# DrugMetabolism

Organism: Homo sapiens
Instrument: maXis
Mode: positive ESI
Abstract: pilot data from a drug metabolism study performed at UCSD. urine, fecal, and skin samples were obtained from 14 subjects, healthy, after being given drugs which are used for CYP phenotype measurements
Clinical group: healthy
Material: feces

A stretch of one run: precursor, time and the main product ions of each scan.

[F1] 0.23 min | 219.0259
strong (>30%): 200.041 209.050 219.025
medium (5-30%): 85.026 128.105 146.998 150.006 158.997 159.119 191.035

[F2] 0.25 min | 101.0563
strong (>30%): 101.056
medium (5-30%): 83.044

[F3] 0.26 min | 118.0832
strong (>30%): 101.056 118.083
medium (5-30%): 100.072
weak (<5%): 83.045 102.060

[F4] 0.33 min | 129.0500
strong (>30%): 84.040 129.049
medium (5-30%): 86.093
weak (<5%): 111.038

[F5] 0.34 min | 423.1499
strong (>30%): 423.144
medium (5-30%): 217.073 242.999 245.063 253.034 307.001 307.065 363.127 365.027 421.137

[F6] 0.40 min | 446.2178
strong (>30%): 132.100
medium (5-30%): 86.093 87.096 133.107 149.056 360.110
weak (<5%): 304.164 346.951 396.028 418.505

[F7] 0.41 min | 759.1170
strong (>30%): 622.030
medium (5-30%): 121.062 138.088 368.078 426.125 577.502 596.069 596.178 623.034 679.085

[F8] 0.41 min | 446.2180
strong (>30%): 132.098
medium (5-30%): 84.954 86.092 133.096 149.060 150.079 157.050 235.021 267.080
weak (<5%): 354.113

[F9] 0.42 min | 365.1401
strong (>30%): 86.093 123.081 176.057 178.987 203.058 205.003 223.055 243.085 245.070 347.183

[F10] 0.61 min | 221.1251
strong (>30%): 122.055
medium (5-30%): 84.957 98.981 123.059 141.073 156.004 194.005 195.020 198.962 214.919

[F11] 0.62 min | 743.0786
strong (>30%): 644.014
medium (5-30%): 122.058 503.909 505.415 510.059 622.031 624.476 625.377 645.021 653.352

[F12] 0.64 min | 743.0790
strong (>30%): 644.008
medium (5-30%): 188.076 325.082 600.946 607.358 632.611 644.944 645.009 662.088 705.996

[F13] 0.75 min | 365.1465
strong (>30%): 145.058 234.091 262.951 269.917 298.944 327.150 334.943 347.128 363.055 363.227

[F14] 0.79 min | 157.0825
strong (>30%): 157.081
medium (5-30%): 106.986 115.949 115.998 128.946 130.997 131.027 140.030 142.982 148.020

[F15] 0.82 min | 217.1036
strong (>30%): 217.106
medium (5-30%): 170.964 191.061 198.134 204.054 209.067 211.116 215.023

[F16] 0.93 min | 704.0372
strong (>30%): 644.006
medium (5-30%): 83.015 479.539 480.016 535.026 574.793 582.009 622.022 636.833 645.010

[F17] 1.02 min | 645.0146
strong (>30%): 307.028 312.789 510.543 540.923 559.935 583.182 602.019 645.022
medium (5-30%): 365.141 524.435

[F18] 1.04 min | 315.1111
strong (>30%): 149.057
medium (5-30%): 105.029 150.060 223.992 242.972
weak (<5%): 120.075 244.973

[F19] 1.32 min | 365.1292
strong (>30%): 365.134
medium (5-30%): 212.935 233.953 261.051 264.910 313.002
weak (<5%): 214.074 319.109 332.119 337.073

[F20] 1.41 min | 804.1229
strong (>30%): 183.099
medium (5-30%): 184.092 644.020
weak (<5%): 183.049 418.420 436.516 561.418 586.132 615.384 624.340

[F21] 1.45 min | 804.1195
strong (>30%): 183.097
medium (5-30%): 184.100 644.010 645.011
weak (<5%): 185.105 379.987 409.434 604.086 644.084 692.860

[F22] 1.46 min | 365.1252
strong (>30%): 99.113 134.078 235.109 238.017 238.926 243.087 263.081 266.953 303.041 363.103

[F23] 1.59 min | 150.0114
strong (>30%): 80.941 105.027 111.008 120.992 122.012 128.018 132.000 150.012
medium (5-30%): 107.954 146.018

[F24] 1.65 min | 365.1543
strong (>30%): 99.984 201.119 241.061 243.108 300.922 303.087 305.142 321.153 343.850 350.767

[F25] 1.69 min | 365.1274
strong (>30%): 215.135 238.057 247.945 306.950 341.880 346.888

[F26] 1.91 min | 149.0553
strong (>30%): 149.057
medium (5-30%): 88.978 105.032 110.103
weak (<5%): 103.994

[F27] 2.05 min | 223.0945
strong (>30%): 223.096
medium (5-30%): 114.060 133.085 181.042 205.106

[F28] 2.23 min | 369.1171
strong (>30%): 369.119
medium (5-30%): 103.121 206.098 217.090 244.026 277.079 321.696 365.961 367.147 367.217

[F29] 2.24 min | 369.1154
strong (>30%): 369.120
medium (5-30%): 155.106 173.126 211.079 293.188 295.083 308.175 367.143 367.167 367.221

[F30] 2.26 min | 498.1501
strong (>30%): 185.082
medium (5-30%): 178.057 251.081 281.133 337.108 347.134 351.068 362.681 444.183 498.150

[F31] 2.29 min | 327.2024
strong (>30%): 89.056 133.084 177.110 327.200
medium (5-30%): 90.065 122.061 131.113 249.160 283.182 307.170

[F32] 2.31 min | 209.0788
strong (>30%): 209.077
medium (5-30%): 133.078 144.013 149.056 164.051 167.006 167.138 186.965 190.086 200.115

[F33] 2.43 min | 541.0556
strong (>30%): 156.010 271.031
medium (5-30%): 272.034 273.026
weak (<5%): 158.010 181.048 269.168 281.135 283.150 539.188

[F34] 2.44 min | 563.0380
strong (>30%): 293.014
medium (5-30%): 271.027 294.015 295.010 303.084 311.016 355.216 362.014 410.212 561.192

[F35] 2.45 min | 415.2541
strong (>30%): 89.055 133.085 177.112 415.259
medium (5-30%): 134.089 283.179 301.888 302.116 327.202 413.256

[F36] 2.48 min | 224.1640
strong (>30%): 224.165
medium (5-30%): 149.020 177.979 178.056 180.043 184.218 197.132 200.002 207.028 212.043

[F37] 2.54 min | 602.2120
strong (>30%): 249.112 602.209
medium (5-30%): 250.116 251.126 267.123 441.171 521.187 521.688 522.193 590.202

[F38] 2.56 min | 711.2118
strong (>30%): 711.210
medium (5-30%): 549.160 550.168
weak (<5%): 171.101 449.246 463.098 487.865 534.833 549.224 551.163

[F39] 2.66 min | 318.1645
strong (>30%): 149.056 318.166
medium (5-30%): 130.060 144.976 173.108 181.050 195.117 214.982 305.086 316.214

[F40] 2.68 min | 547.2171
strong (>30%): 547.216
medium (5-30%): 337.113 545.208
weak (<5%): 145.046 185.135 213.069 287.141 338.105 440.493 544.207

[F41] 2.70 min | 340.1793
strong (>30%): 338.104 340.179
medium (5-30%): 125.095 127.057 214.034 249.096 282.116
weak (<5%): 205.090 293.188 338.200

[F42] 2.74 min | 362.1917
strong (>30%): 362.193
medium (5-30%): 133.081 181.044 196.089 203.064 271.092 279.108 287.092 337.132 360.191

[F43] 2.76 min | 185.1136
strong (>30%): 185.116
medium (5-30%): 75.027 98.063 125.056 145.103 163.116 181.120
weak (<5%): 123.040 141.966 143.996

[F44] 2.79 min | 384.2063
strong (>30%): 133.084 384.205
medium (5-30%): 89.058 124.080 142.089 155.098 177.107 284.001 372.196 381.709

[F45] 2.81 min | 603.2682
strong (>30%): 415.164
medium (5-30%): 227.060 245.069 263.083 416.167 433.173
weak (<5%): 149.064 221.115 246.076 601.277

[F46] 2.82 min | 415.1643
strong (>30%): 245.069 263.084 415.169
medium (5-30%): 133.083 220.034 227.060 251.087 254.143 264.089 413.198

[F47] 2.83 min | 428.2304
strong (>30%): 428.230
weak (<5%): 89.054 133.082 144.074 177.113 234.084 261.021 374.044 425.254 426.212

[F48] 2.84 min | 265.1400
strong (>30%): 83.041 127.071 159.111 184.965 187.001 189.128 207.022 207.049 209.121 263.130

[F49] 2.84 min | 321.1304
strong (>30%): 321.132
medium (5-30%): 319.147
weak (<5%): 123.014 123.040 131.054 154.992 214.051 241.097 249.070 291.075

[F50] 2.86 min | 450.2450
strong (>30%): 450.244
weak (<5%): 133.087 144.073 177.112 188.103 439.257 439.753 447.233 447.734 448.244

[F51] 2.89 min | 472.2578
strong (>30%): 472.259
medium (5-30%): 89.054 133.081 177.109 461.266 461.765 469.247 469.740
weak (<5%): 188.105 282.942

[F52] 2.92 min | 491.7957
strong (>30%): 89.055 131.066 133.082 155.096 177.112 233.088 243.152
medium (5-30%): 221.144 334.098 376.011

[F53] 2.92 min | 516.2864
strong (>30%): 516.283
medium (5-30%): 89.054 513.270
weak (<5%): 144.076 166.090 210.113 505.297 505.794 513.761 514.298

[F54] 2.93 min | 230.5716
strong (>30%): 105.030 197.012 215.024
medium (5-30%): 149.058 150.062 160.991 163.028 179.002 181.038 225.064

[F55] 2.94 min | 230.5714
strong (>30%): 105.030 197.011 215.022
medium (5-30%): 149.058 150.060 163.027 178.999 181.035 207.055 225.064

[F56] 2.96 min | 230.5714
strong (>30%): 105.030 149.056 215.023
medium (5-30%): 150.060 160.990 163.025 178.998 181.038 197.011 207.054

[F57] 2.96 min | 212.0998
strong (>30%): 149.058
medium (5-30%): 105.030 150.062

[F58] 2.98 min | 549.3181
strong (>30%): 337.105
medium (5-30%): 233.079 338.108
weak (<5%): 89.056 133.082 166.090 234.080 339.110 387.094 547.612

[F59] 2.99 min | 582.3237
strong (>30%): 582.327
medium (5-30%): 89.054 133.085 166.089 177.116 233.079 440.261 571.323 579.853 580.324

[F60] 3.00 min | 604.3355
strong (>30%): 604.335
medium (5-30%): 144.075 177.110 210.113 593.345 601.332 601.835
weak (<5%): 262.975 265.175 283.178

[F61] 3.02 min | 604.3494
strong (>30%): 89.053 133.084 144.073 155.100 177.111 199.127 221.136 277.105 601.329
medium (5-30%): 243.153

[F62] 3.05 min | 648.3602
strong (>30%): 337.106 648.364
medium (5-30%): 89.059 133.082 146.093 177.111 335.186 338.113 645.013 646.387

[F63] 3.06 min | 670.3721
strong (>30%): 670.379
medium (5-30%): 89.055 177.111 232.128 265.183 337.121 483.329 641.008 667.895 668.383

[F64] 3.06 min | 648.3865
strong (>30%): 337.105
medium (5-30%): 115.077 133.080 168.105 177.106 338.103 423.234 436.097 645.034 646.307

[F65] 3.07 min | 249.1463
strong (>30%): 249.146
medium (5-30%): 107.083 121.098 171.066 207.036 225.049 231.104 231.996 232.080 243.102

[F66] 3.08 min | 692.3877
strong (>30%): 133.083 692.381
medium (5-30%): 102.061 177.111 337.115 513.782 553.222 659.533 689.361 690.430

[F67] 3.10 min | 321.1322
strong (>30%): 321.131
medium (5-30%): 167.105 195.129 247.001 248.055 250.925 257.046 303.198 309.128 319.120

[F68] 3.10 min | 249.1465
strong (>30%): 249.147
medium (5-30%): 155.100 185.979 201.048 208.032 208.923 208.971 215.085 224.960 239.022

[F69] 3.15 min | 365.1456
strong (>30%): 117.091 142.966 144.113 202.898 233.905 291.066 292.014 305.105 311.179 363.240

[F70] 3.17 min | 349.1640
strong (>30%): 349.162
medium (5-30%): 347.185
weak (<5%): 183.118 187.092 197.016 231.177 257.161 294.229 308.222 320.749

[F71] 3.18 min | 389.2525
strong (>30%): 389.250
medium (5-30%): 99.079 180.096 235.184 251.008 318.208 359.267 363.078 374.219 387.172

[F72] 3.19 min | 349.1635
strong (>30%): 349.161
medium (5-30%): 96.991 125.094 140.928 167.103 179.108 279.105 303.967 347.138 347.183

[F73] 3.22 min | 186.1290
strong (>30%): 163.114
medium (5-30%): 75.020 94.036 127.090 136.075 145.099 163.006 163.142 181.128 186.131

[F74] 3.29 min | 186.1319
strong (>30%): 145.102 163.112
medium (5-30%): 125.965 127.091 144.972 146.992 163.138 164.120 165.108 181.123

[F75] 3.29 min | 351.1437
strong (>30%): 291.125 349.201 351.140
medium (5-30%): 81.057 99.983 211.102 247.080 282.214 320.118 333.202

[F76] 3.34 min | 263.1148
strong (>30%): 261.110 263.118
medium (5-30%): 212.069 241.100
weak (<5%): 109.071 142.045 156.996 172.990 198.934 203.078

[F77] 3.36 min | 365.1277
strong (>30%): 185.047 187.114 247.133 276.761 276.939 296.218 311.115 324.043 334.178 363.216

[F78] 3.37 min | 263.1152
strong (>30%): 261.110
medium (5-30%): 263.116

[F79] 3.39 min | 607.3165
strong (>30%): 369.197 387.205 607.318
medium (5-30%): 261.107 351.188 365.137 367.213 370.194 388.208
weak (<5%): 352.212

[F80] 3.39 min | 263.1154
strong (>30%): 261.108
medium (5-30%): 263.116

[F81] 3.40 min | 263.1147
strong (>30%): 261.110 263.115
weak (<5%): 175.112 227.127

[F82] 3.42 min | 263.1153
strong (>30%): 261.111
medium (5-30%): 263.114

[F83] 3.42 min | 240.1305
strong (>30%): 163.074
medium (5-30%): 105.030 117.088 164.077
weak (<5%): 123.040

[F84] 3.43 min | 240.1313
strong (>30%): 163.074
medium (5-30%): 105.030 117.087 164.078
weak (<5%): 123.040

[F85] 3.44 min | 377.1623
strong (>30%): 258.101
medium (5-30%): 197.081 259.103
weak (<5%): 105.030 179.000 215.023 295.088

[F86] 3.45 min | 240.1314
strong (>30%): 163.074
medium (5-30%): 105.030 117.088 164.077

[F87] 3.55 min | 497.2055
strong (>30%): 259.093 261.109 497.199
medium (5-30%): 175.113 205.101 260.096 304.219 377.155 437.176 467.214

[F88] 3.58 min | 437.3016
strong (>30%): 437.300
medium (5-30%): 159.111 177.086 235.140 317.133 375.186 410.824 419.279 435.242 435.273

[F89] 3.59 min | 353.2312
strong (>30%): 353.233
medium (5-30%): 99.039 151.097 176.080 235.129 236.069 293.135 295.053 305.891 351.220

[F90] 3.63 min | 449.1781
strong (>30%): 449.180
medium (5-30%): 333.097
weak (<5%): 247.178 249.149 334.102 337.099 361.241 391.240 433.277 447.205

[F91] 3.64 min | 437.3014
strong (>30%): 435.272 437.299
medium (5-30%): 99.979 322.376 331.117 379.165 415.117 428.211 434.690 435.238

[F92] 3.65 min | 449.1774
strong (>30%): 149.055 449.179
medium (5-30%): 148.986 149.022 193.088 229.065 447.160
weak (<5%): 89.055 135.107 146.128

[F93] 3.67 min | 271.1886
strong (>30%): 271.186
medium (5-30%): 99.976 122.065 123.115 208.983 224.128 233.129 239.080 245.069 253.186

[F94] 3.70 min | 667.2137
strong (>30%): 337.104 353.100 354.105
medium (5-30%): 338.108 353.060
weak (<5%): 335.217 355.106 362.192 536.097 665.438

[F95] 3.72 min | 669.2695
strong (>30%): 337.105 353.101 609.244 669.276
medium (5-30%): 338.110 354.102 549.233 610.262 622.050 667.334

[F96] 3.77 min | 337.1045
strong (>30%): 337.106
medium (5-30%): 335.219
weak (<5%): 124.073 180.099 226.071 277.139 303.161 304.175 319.187 335.141

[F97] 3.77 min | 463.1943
strong (>30%): 463.195
medium (5-30%): 163.112 229.143 237.039 305.816 347.109 461.286
weak (<5%): 283.171 433.050 436.748

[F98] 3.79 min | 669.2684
strong (>30%): 669.271
medium (5-30%): 169.099 337.100 434.997 549.227 583.043 609.251 610.256 667.269 667.333

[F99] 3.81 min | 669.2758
strong (>30%): 669.268
medium (5-30%): 169.088 337.112 381.218 489.216 549.232 550.233 610.260 637.386 667.333

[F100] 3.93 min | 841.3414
strong (>30%): 841.348
medium (5-30%): 239.144 476.292 519.105 637.278 661.288 721.298 781.327 782.308 782.344

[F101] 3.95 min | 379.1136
strong (>30%): 379.115
medium (5-30%): 127.076 163.075 206.883 247.144 267.136 276.000 306.204 335.027 363.299

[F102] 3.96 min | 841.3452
strong (>30%): 841.345
medium (5-30%): 721.316 722.308 781.329 781.401 782.326
weak (<5%): 163.084 627.283 661.266 839.315

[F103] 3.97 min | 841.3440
strong (>30%): 841.348
medium (5-30%): 289.298 373.093 400.200 558.110 627.011 641.907 644.018 721.297 781.328

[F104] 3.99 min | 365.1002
strong (>30%): 99.041 109.094 153.099 180.989 202.106 243.096 255.063 289.162 320.074 363.231

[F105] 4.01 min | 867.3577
strong (>30%): 453.168 867.357
medium (5-30%): 249.152 449.333 454.216 455.167 479.195 729.472 807.335 808.339

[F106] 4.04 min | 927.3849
strong (>30%): 867.367 927.386
medium (5-30%): 243.133 410.670 437.195 606.564 662.323 807.341 868.373 923.019

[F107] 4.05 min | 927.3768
strong (>30%): 927.381
medium (5-30%): 567.247 807.332 807.373 867.371 868.354
weak (<5%): 158.964 864.994 893.322 894.400

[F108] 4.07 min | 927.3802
strong (>30%): 927.384
medium (5-30%): 113.054 221.130 232.123 313.203 481.989 627.285 807.368 867.344 868.358

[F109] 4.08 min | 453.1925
strong (>30%): 453.191
medium (5-30%): 172.802 286.148 303.147 311.278 332.185 370.204 375.106 408.010 451.259

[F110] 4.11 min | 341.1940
strong (>30%): 341.197
medium (5-30%): 126.115 163.075 237.108 256.899 263.025 285.124 339.112 339.179 339.256

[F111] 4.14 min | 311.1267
strong (>30%): 142.935 311.126
medium (5-30%): 143.946 177.132 200.131 249.217 263.155 274.054 293.216 295.234

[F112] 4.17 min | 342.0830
strong (>30%): 105.030 149.058 283.027
medium (5-30%): 150.063 238.999 265.016 284.028 285.028 340.114 342.083

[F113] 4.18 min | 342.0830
strong (>30%): 105.030 149.057 283.027
medium (5-30%): 150.062 212.981 239.001 265.017 284.031 340.115 342.084

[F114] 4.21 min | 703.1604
strong (>30%): 407.057
medium (5-30%): 285.062 337.106 389.042 391.046 408.069 409.053 425.067
weak (<5%): 427.063 701.397

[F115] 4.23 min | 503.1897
strong (>30%): 149.056 193.085
medium (5-30%): 105.029 150.064 337.130 338.129 501.338
weak (<5%): 231.066 348.024 473.077

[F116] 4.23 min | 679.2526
strong (>30%): 337.102 338.108 365.136
medium (5-30%): 145.050 177.115 285.093 366.151 367.132 522.953 677.410

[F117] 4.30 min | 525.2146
strong (>30%): 525.209
medium (5-30%): 261.109 305.099 410.135 523.336
weak (<5%): 296.055 312.165 345.226 451.260 479.687

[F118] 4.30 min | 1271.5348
strong (>30%): 1271.520
medium (5-30%): 313.186 753.264 986.763 1087.889 1092.456 1145.019 1211.522 1213.502 1233.578
